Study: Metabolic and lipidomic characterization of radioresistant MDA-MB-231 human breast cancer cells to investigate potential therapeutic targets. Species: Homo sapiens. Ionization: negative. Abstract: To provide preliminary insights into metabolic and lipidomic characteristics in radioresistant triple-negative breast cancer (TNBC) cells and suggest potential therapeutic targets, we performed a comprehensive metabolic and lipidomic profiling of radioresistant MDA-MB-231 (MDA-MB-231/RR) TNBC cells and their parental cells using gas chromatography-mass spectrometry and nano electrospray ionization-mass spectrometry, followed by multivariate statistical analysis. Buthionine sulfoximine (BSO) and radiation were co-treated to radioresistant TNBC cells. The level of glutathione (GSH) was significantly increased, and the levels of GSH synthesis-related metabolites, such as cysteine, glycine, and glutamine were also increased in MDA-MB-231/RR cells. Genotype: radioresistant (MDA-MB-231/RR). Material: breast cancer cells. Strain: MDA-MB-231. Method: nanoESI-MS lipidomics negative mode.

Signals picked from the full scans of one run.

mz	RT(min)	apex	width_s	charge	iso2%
616.2	1.22	5.3e3	5	-	-
580.0	1.22	4.0e3	7	-	-
1067.7	1.22	3.8e3	9	-	-
776.5	1.22	3.2e3	7	-	-
1038.6	1.22	3.2e3	12	-	-
666.2	1.22	3.2e3	8	-	-
831.2	1.22	2.9e3	11	-	-
746.4	1.22	2.8e3	2	-	-
601.2	1.22	2.7e3	8	-	-
818.3	1.22	4.4e3	2	-	-
749.7	1.22	3.6e3	2	-	-
1041.2	1.22	3.2e3	18	-	-
577.0	1.22	2.8e3	1	-	-
864.6	1.22	2.8e3	4	-	-
791.5	1.22	2.6e3	6	-	-
596.3	1.22	4.6e3	5	-	-
558.2	1.22	4.3e3	4	-	-
551.1	1.22	3.6e3	13	-	-
1065.5	1.22	3.0e3	4	-	-
639.6	1.22	2.9e3	6	-	-
1061.4	1.22	2.7e3	3	-	-
751.5	1.22	2.6e3	4	-	-
818.4	1.22	6.4e3	6	-	-
747.3	1.22	6.0e3	2	-	-
806.7	1.22	4.4e3	8	-	-
820.5	1.22	3.2e3	4	-	-
765.4	1.22	2.8e3	1	-	-
861.8	1.22	2.8e3	1	-	-
561.6	1.23	5.8e3	2	-	-
888.6	1.23	3.4e3	8	-	-
1037.9	1.23	3.2e3	4	-	-
587.9	1.23	5.1e3	2	-	-
632.7	1.23	4.7e3	8	-	-
597.4	1.23	3.3e3	4	-	-
640.0	1.23	3.1e3	14	-	-
793.4	1.23	2.8e3	2	-	-
598.1	1.23	3.5e3	1	-	-
568.5	1.23	3.2e3	2	-	-
844.5	1.23	3.0e3	5	-	-
776.6	1.23	2.7e3	4	-	-
1090.7	1.23	2.6e3	4	-	-
835.4	1.23	4.2e3	2	1	-
719.6	1.23	3.9e3	5	-	-
615.1	1.23	3.7e3	10	-	-
1066.8	1.23	3.5e3	3	-	-
549.2	1.23	3.2e3	6	-	-
569.2	1.23	2.8e3	13	-	-
614.0	1.24	5.1e3	5	-	-
540.0	1.24	3.3e3	13	1	-
773.6	1.24	3.0e3	4	-	-
510.0	1.24	2.9e3	10	-	-
571.0	1.24	2.8e3	2	-	-
557.2	1.24	4.3e3	5	-	-
776.7	1.24	3.9e3	2	-	-
745.7	1.24	3.6e3	3	-	-
589.7	1.24	3.3e3	2	-	-
883.6	1.24	2.5e3	6	-	-
807.6	1.24	6.6e3	1	-	-
631.0	1.24	4.9e3	4	-	-
750.6	1.24	3.7e3	4	-	-
595.5	1.24	3.5e3	2	-	-
1088.2	1.24	2.5e3	2	-	-
615.8	1.24	5.4e3	5	-	-
593.6	1.24	5.0e3	2	-	-
1086.1	1.24	2.8e3	7	-	-
659.1	1.24	2.5e3	3	-	-
590.0	1.24	4.7e3	4	-	-
775.5	1.24	3.9e3	6	-	-
577.4	1.24	3.5e3	9	-	-
1063.2	1.24	3.0e3	4	-	-
626.1	1.24	2.8e3	14	-	-
744.6	1.24	2.7e3	17	-	-
766.7	1.24	2.6e3	1	-	-
607.8	1.25	4.1e3	1	-	-
613.6	1.25	3.7e3	3	-	-
1040.0	1.25	3.2e3	4	-	-
748.6	1.25	6.4e3	6	1	-
790.4	1.25	5.4e3	10	1	-
587.5	1.25	5.2e3	2	-	-
758.1	1.25	4.3e3	3	-	-
666.2	1.25	3.1e3	7	-	-
1038.7	1.25	2.6e3	3	-	-
590.4	1.25	3.7e3	3	-	-
810.5	1.25	3.6e3	5	-	-
832.4	1.25	3.1e3	8	-	-
722.5	1.25	3.0e3	5	-	-
1067.9	1.25	2.8e3	5	-	-
509.0	1.25	5.6e3	5	-	-
774.6	1.25	4.8e3	3	-	-
766.5	1.25	3.4e3	7	-	-
552.3	1.25	3.3e3	6	-	-
776.2	1.25	2.6e3	2	-	-
747.6	1.25	6.7e3	2	-	-
559.2	1.25	6.3e3	2	-	-
565.8	1.25	5.6e3	1	-	-
759.6	1.25	5.6e3	6	-	-
538.1	1.25	5.2e3	8	-	-
634.9	1.25	2.8e3	2	-	-
608.1	1.26	6.6e3	3	-	-
568.1	1.26	5.9e3	2	-	-
886.7	1.26	5.9e3	6	-	-
834.4	1.26	4.4e3	4	-	-
742.6	1.26	2.5e3	5	-	-
595.3	1.26	3.7e3	1	-	-
834.3	1.26	3.2e3	6	-	-
810.5	1.26	3.3e3	4	-	-
581.3	1.26	3.1e3	4	-	-
1086.5	1.26	3.1e3	6	-	-
625.8	1.26	2.8e3	11	-	-
600.9	1.26	2.5e3	5	-	-
559.1	1.26	6.7e3	1	-	-
587.8	1.26	5.1e3	4	-	-
1040.6	1.26	3.8e3	8	-	-
831.9	1.26	2.8e3	7	-	-
888.1	1.26	2.6e3	1	-	-
1066.6	1.27	3.3e3	4	-	-
641.1	1.27	3.1e3	11	-	-
593.2	1.27	3.0e3	3	-	-
642.2	1.27	2.8e3	11	-	-
1042.6	1.27	2.7e3	10	1	-
642.5	1.27	2.7e3	3	-	-
836.0	1.27	2.6e3	2	-	-
536.3	1.27	6.4e3	3	-	-
598.1	1.27	3.6e3	11	-	-
590.8	1.27	3.4e3	6	-	-
792.4	1.27	3.0e3	9	1	-
746.4	1.27	2.8e3	6	-	-
1069.1	1.27	2.7e3	11	-	-
558.2	1.27	5.1e3	6	-	-
592.1	1.27	4.6e3	4	-	-
511.1	1.27	4.3e3	4	-	-
597.8	1.27	3.6e3	5	1	-
783.6	1.27	2.9e3	2	-	-
597.3	1.27	2.8e3	1	-	-
838.5	1.27	2.5e3	5	-	-
789.2	1.27	5.1e3	4	-	-
538.6	1.27	4.8e3	4	-	-
758.4	1.27	4.3e3	4	-	-
631.0	1.27	4.3e3	6	1	-
559.7	1.27	4.1e3	4	-	-
835.5	1.27	3.9e3	9	-	-
634.6	1.27	3.2e3	3	-	-
887.6	1.27	6.1e3	7	-	-
805.4	1.27	4.1e3	7	-	-
784.2	1.27	3.8e3	9	-	-
693.5	1.27	3.1e3	7	-	-
666.1	1.27	2.8e3	11	-	-
667.1	1.27	2.5e3	6	-	-
560.6	1.28	5.6e3	4	-	-
863.6	1.28	5.0e3	7	-	-
790.0	1.28	4.4e3	6	-	-
600.0	1.28	4.1e3	14	-	-
580.4	1.28	3.7e3	3	-	-
589.6	1.28	3.0e3	1	-	-
613.0	1.28	4.9e3	10	-	-
805.2	1.28	3.6e3	2	-	-
716.6	1.28	3.2e3	4	-	-
1067.5	1.28	3.2e3	2	-	-
600.9	1.28	2.6e3	14	-	-
883.5	1.28	2.6e3	7	-	-
615.4	1.28	2.6e3	1	-	-
551.7	1.28	2.5e3	2	-	-
623.8	1.28	2.5e3	12	-	-
609.9	1.28	6.5e3	8	-	-
596.3	1.28	5.2e3	7	-	-
806.5	1.28	4.4e3	5	-	-
581.1	1.28	3.3e3	5	-	-
1066.1	1.28	3.3e3	3	-	-
591.2	1.28	3.2e3	5	-	-
722.5	1.28	3.1e3	3	-	-
618.1	1.28	2.9e3	10	-	-
1036.8	1.28	2.7e3	3	1	-
1041.5	1.28	2.7e3	8	-	-
607.3	1.28	5.6e3	2	-	-
759.2	1.28	5.5e3	6	-	-
805.5	1.28	4.3e3	6	-	-
776.6	1.28	3.8e3	4	-	-
1067.5	1.28	3.7e3	7	-	-
598.2	1.28	3.1e3	2	-	-
576.9	1.28	3.0e3	6	-	-
532.9	1.28	2.7e3	16	-	-
789.3	1.28	6.7e3	12	-	-
818.5	1.28	4.8e3	3	-	-
604.9	1.28	3.0e3	5	-	-
598.2	1.28	3.0e3	10	-	-
588.4	1.29	5.8e3	4	-	-
550.4	1.29	3.8e3	8	-	-
836.5	1.29	3.8e3	3	1	-
775.6	1.29	3.7e3	10	-	-
1089.7	1.29	2.6e3	3	-	-
716.5	1.29	2.6e3	3	-	-
558.5	1.29	5.6e3	6	-	-
748.6	1.29	5.5e3	4	-	-
784.8	1.29	4.5e3	9	-	-
590.1	1.29	4.2e3	3	-	-
539.4	1.29	3.9e3	1	-	-
719.5	1.29	3.7e3	6	1	-
721.4	1.29	3.5e3	1	-	-
576.6	1.29	3.3e3	3	-	-
888.6	1.29	3.0e3	7	1	-
1012.3	1.29	2.5e3	4	-	-
611.2	1.29	6.7e3	3	-	-
583.6	1.29	6.1e3	9	-	-
607.5	1.29	5.0e3	3	-	-
568.1	1.29	4.6e3	7	-	-
581.9	1.29	4.0e3	4	-	-
1042.0	1.29	3.9e3	2	-	-
534.2	1.29	3.7e3	4	-	-
551.4	1.29	3.2e3	5	-	-
578.2	1.29	6.2e3	6	-	-
790.3	1.29	5.3e3	8	1	-
750.5	1.29	3.5e3	3	-	-
721.6	1.29	3.1e3	7	-	-
864.5	1.29	2.9e3	4	1	-
594.8	1.29	2.9e3	1	-	-
1038.2	1.29	2.6e3	7	-	-
718.6	1.30	5.8e3	10	-	-
559.3	1.30	5.6e3	2	-	-
615.8	1.30	5.3e3	5	-	-
557.3	1.30	4.4e3	2	-	-
593.6	1.30	4.1e3	2	-	-
633.2	1.30	3.1e3	4	-	-
624.1	1.30	2.9e3	6	-	-
749.7	1.30	2.9e3	1	-	-
608.1	1.30	6.2e3	2	-	-
511.1	1.30	4.0e3	5	-	-
774.5	1.30	3.5e3	3	-	-
1038.2	1.30	2.9e3	14	-	-
767.7	1.30	2.8e3	2	-	-
569.2	1.30	2.6e3	7	-	-
863.6	1.30	4.3e3	5	-	-
819.1	1.30	3.3e3	4	-	-
746.7	1.30	2.9e3	4	-	-
635.8	1.30	2.6e3	3	-	-
592.2	1.30	4.9e3	9	-	-
640.2	1.30	3.1e3	7	-	-
596.9	1.30	3.1e3	6	-	-
568.5	1.30	2.9e3	1	-	-
762.6	1.30	2.9e3	6	-	-
535.9	1.30	6.3e3	2	-	-
807.2	1.30	5.5e3	2	-	-
599.7	1.30	3.3e3	3	-	-
844.7	1.30	2.6e3	3	-	-
750.5	1.31	4.4e3	5	1	-
630.7	1.31	3.6e3	4	-	-
766.6	1.31	3.3e3	5	1	-
637.0	1.31	2.8e3	8	-	-
819.7	1.31	2.5e3	3	-	-
611.7	1.31	6.2e3	6	-	-
596.1	1.31	4.9e3	7	-	-
615.6	1.31	3.8e3	2	-	-
776.5	1.31	3.5e3	6	-	-
861.6	1.31	3.4e3	10	-	-
607.9	1.31	6.3e3	7	-	-
722.5	1.31	3.6e3	5	-	-
749.3	1.31	2.8e3	1	-	-
693.5	1.31	2.8e3	5	-	-
548.1	1.31	2.8e3	6	-	-
598.9	1.31	2.6e3	3	-	-
887.6	1.31	6.1e3	7	-	-
819.4	1.31	4.5e3	3	-	-
1066.3	1.31	4.0e3	19	-	-
577.2	1.31	3.8e3	7	-	-
831.4	1.31	3.2e3	8	-	-
821.6	1.31	2.6e3	4	-	-
580.2	1.31	4.2e3	12	-	-
576.1	1.31	3.8e3	7	-	-
613.6	1.31	3.1e3	1	-	-
635.1	1.31	2.9e3	7	-	-
634.5	1.31	2.6e3	4	-	-
1037.5	1.31	2.5e3	7	-	-
579.6	1.31	2.5e3	4	-	-
789.5	1.32	5.8e3	2	1	-
864.6	1.32	2.7e3	5	-	-
804.5	1.32	2.7e3	9	-	-
637.1	1.32	2.5e3	6	-	-
556.9	1.32	5.2e3	8	-	-
758.2	1.32	3.9e3	2	-	-
509.0	1.32	5.0e3	5	-	-
749.5	1.32	4.5e3	3	-	-
773.7	1.32	2.9e3	4	-	-
804.5	1.32	2.9e3	8	-	-
1032.4	1.32	2.6e3	3	-	-
612.3	1.32	6.4e3	9	-	-
539.1	1.32	6.0e3	14	-	-
613.8	1.32	4.3e3	8	-	-
593.2	1.32	3.9e3	8	-	-
549.1	1.32	3.8e3	7	-	-
783.8	1.32	3.0e3	1	-	-
575.7	1.32	3.0e3	3	-	-
861.7	1.32	2.7e3	2	-	-
577.9	1.33	6.5e3	3	-	-
558.1	1.33	4.3e3	7	-	-
552.2	1.33	4.0e3	3	-	-
592.4	1.33	3.7e3	1	-	-
593.2	1.33	3.3e3	6	-	-
775.8	1.33	2.9e3	1	-	-
805.7	1.33	4.2e3	7	-	-
761.8	1.33	4.0e3	2	-	-
818.1	1.33	3.4e3	3	-	-
587.5	1.33	6.3e3	3	-	-
748.5	1.33	5.5e3	3	-	-
567.8	1.33	4.2e3	4	-	-
556.6	1.33	3.8e3	2	-	-
758.4	1.33	3.6e3	1	-	-
835.8	1.33	3.2e3	2	-	-
1087.6	1.33	3.0e3	15	-	-
1065.0	1.33	2.8e3	1	-	-
1068.6	1.33	2.5e3	2	-	-
511.1	1.33	4.3e3	6	-	-
776.7	1.33	3.6e3	1	-	-
834.6	1.33	3.1e3	2	-	-
552.4	1.33	3.1e3	2	-	-
1085.9	1.33	2.6e3	12	-	-
744.4	1.33	2.5e3	2	-	-
1063.0	1.33	2.5e3	7	-	-
716.5	1.33	2.5e3	11	-	-
1066.4	1.33	4.5e3	3	-	-
784.1	1.33	4.0e3	3	-	-
579.8	1.33	3.5e3	2	-	-
634.0	1.33	3.0e3	9	-	-
764.5	1.33	2.7e3	4	-	-
718.7	1.34	4.4e3	2	-	-
591.0	1.34	3.2e3	7	-	-
577.5	1.34	3.1e3	4	-	-
591.6	1.34	3.0e3	2	-	-
626.2	1.34	2.7e3	9	-	-
512.0	1.34	2.7e3	8	-	-
607.6	1.34	4.2e3	5	-	-
833.5	1.34	3.8e3	5	-	-
552.1	1.34	3.6e3	5	-	-
615.3	1.34	3.4e3	5	-	-
883.6	1.34	2.8e3	7	-	-
507.0	1.34	2.6e3	4	-	-
510.2	1.34	3.1e3	9	-	-
640.1	1.34	3.0e3	4	-	-
746.5	1.34	2.9e3	4	-	-
1087.6	1.34	2.7e3	8	1	-
634.8	1.34	2.7e3	8	-	-
587.8	1.34	5.3e3	5	-	-
789.8	1.34	4.6e3	2	-	-
758.0	1.34	4.4e3	5	-	-
551.1	1.34	3.9e3	6	-	-
631.0	1.34	3.9e3	10	-	-
836.4	1.34	3.7e3	3	-	-
630.5	1.34	3.7e3	8	-	-
593.5	1.34	3.6e3	3	-	-
614.6	1.34	3.5e3	3	-	-
766.5	1.34	3.3e3	7	-	-
510.2	1.34	3.1e3	9	-	-
1012.3	1.34	2.6e3	2	-	-
792.4	1.34	2.5e3	3	-	-
747.6	1.34	6.7e3	6	-	-
609.5	1.34	5.9e3	3	-	-
834.3	1.34	3.9e3	6	-	-
810.5	1.34	3.2e3	9	-	-
1065.3	1.34	3.2e3	6	-	-
1068.3	1.34	2.6e3	6	-	-
611.5	1.35	5.2e3	2	-	-
538.3	1.35	4.4e3	4	-	-
762.2	1.35	3.6e3	10	-	-
1065.5	1.35	3.5e3	10	-	-
745.5	1.35	2.9e3	4	-	-
757.5	1.35	2.8e3	2	-	-
1014.5	1.35	2.6e3	7	-	-
1060.9	1.35	2.5e3	5	-	-
582.3	1.35	5.0e3	1	-	-
579.1	1.35	4.0e3	10	-	-
588.9	1.35	3.8e3	9	-	-
605.9	1.35	3.4e3	3	-	-
604.7	1.35	2.7e3	1	-	-
595.1	1.35	4.2e3	9	-	-
719.7	1.35	4.2e3	6	-	-
783.8	1.35	4.1e3	12	-	-
1040.5	1.35	3.9e3	2	-	-
812.5	1.35	2.5e3	4	-	-
818.4	1.35	5.6e3	4	-	-
592.1	1.35	4.9e3	6	-	-
578.3	1.35	4.6e3	1	-	-
550.2	1.35	4.4e3	9	-	-
835.6	1.35	4.2e3	7	1	-
721.6	1.35	3.1e3	5	-	-
624.2	1.35	2.9e3	8	1	-
641.1	1.35	2.6e3	10	-	-
539.3	1.36	5.5e3	3	-	-
632.0	1.36	3.8e3	8	-	-
599.8	1.36	3.4e3	8	-	-
639.6	1.36	2.5e3	2	-	-
616.0	1.36	5.3e3	7	-	-
588.0	1.36	4.9e3	6	-	-
750.6	1.36	3.6e3	4	-	-
762.3	1.36	3.5e3	8	-	-
888.6	1.36	3.0e3	4	-	-
846.4	1.36	2.9e3	4	-	-
633.7	1.36	2.8e3	3	-	-
820.4	1.36	2.6e3	16	-	-
1043.6	1.36	2.5e3	4	-	-
578.1	1.36	6.2e3	8	-	-
789.4	1.36	6.1e3	3	-	-
606.5	1.36	5.3e3	3	-	-
